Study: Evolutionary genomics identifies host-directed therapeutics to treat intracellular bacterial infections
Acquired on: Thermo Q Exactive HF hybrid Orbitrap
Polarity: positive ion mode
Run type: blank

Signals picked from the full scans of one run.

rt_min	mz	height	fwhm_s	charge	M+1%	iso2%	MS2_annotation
12.32	393.231	6.1e5	85	-	-	-
12.32	666.687	1.1e6	50	-	-	-
12.33	638.572	1.3e6	165	-	-	-	DG 36:2, C39H72O5 [M+NH4]+
12.33	584.525	7.0e5	84	-	-	-	C35H70NO5+
12.34	612.557	1.6e6	102	-	-	-	DG 34:1, C37H70O5 [M+NH4]+
12.35	610.541	1.4e6	141	-	-	-
12.35	640.588	1.1e6	126	-	-	-
12.37	462.306	7.5e5	47	-	-	-
12.38	418.280	8.5e5	53	-	-	-
12.38	611.545	6.0e5	119	-	-	-
12.39	225.209	7.4e5	39	-	-	-
12.40	414.313	6.2e5	56	1	31	-
12.41	391.284	1.4e6	96	-	-	-
12.42	492.405	9.4e5	52	-	-	-	C30H54NO4+
12.45	526.432	7.2e5	229	-	-	-	C27H60NO8+
12.45	506.421	6.5e5	45	-	-	-
12.50	480.281	6.9e5	88	-	-	-
12.50	239.225	6.6e5	40	-	-	-
12.51	392.228	2.6e6	271	-	-	-	C18H34NO8+
12.53	613.560	7.3e5	76	-	-	-
12.56	329.247	9.3e5	5	-	-	-
12.61	228.105	1.8e6	33	-	-	-
12.62	436.254	1.8e6	170	-	-	-	C20H38NO9+
12.62	400.298	7.3e5	53	-	-	-
12.63	478.389	1.1e6	51	-	-	-	C29H52NO4+
12.70	224.176	7.5e5	39	1	17	-	C12H22N3O+
12.70	249.254	6.8e5	28	1	16	-
12.71	235.238	8.9e5	12	1	15	-
12.73	353.157	1.5e6	3	1	15	-
12.73	397.184	1.1e6	4	1	22	-
12.73	368.425	7.0e5	3	1	28	-
12.73	226.952	1.8e6	3	1	3	-
12.73	430.914	1.3e6	2	1	8	-
12.73	362.927	9.7e5	2	-	-	-
12.73	498.902	9.1e5	2	-	-	-
12.73	569.434	7.0e5	2	1	38	-
12.73	566.889	6.4e5	2	-	-	-
12.75	300.145	9.7e5	4	1	13	11	C14H22NO6+
12.75	242.121	9.5e5	3	1	9	-
12.75	245.270	9.1e5	2	1	13	-	C13H33N4+
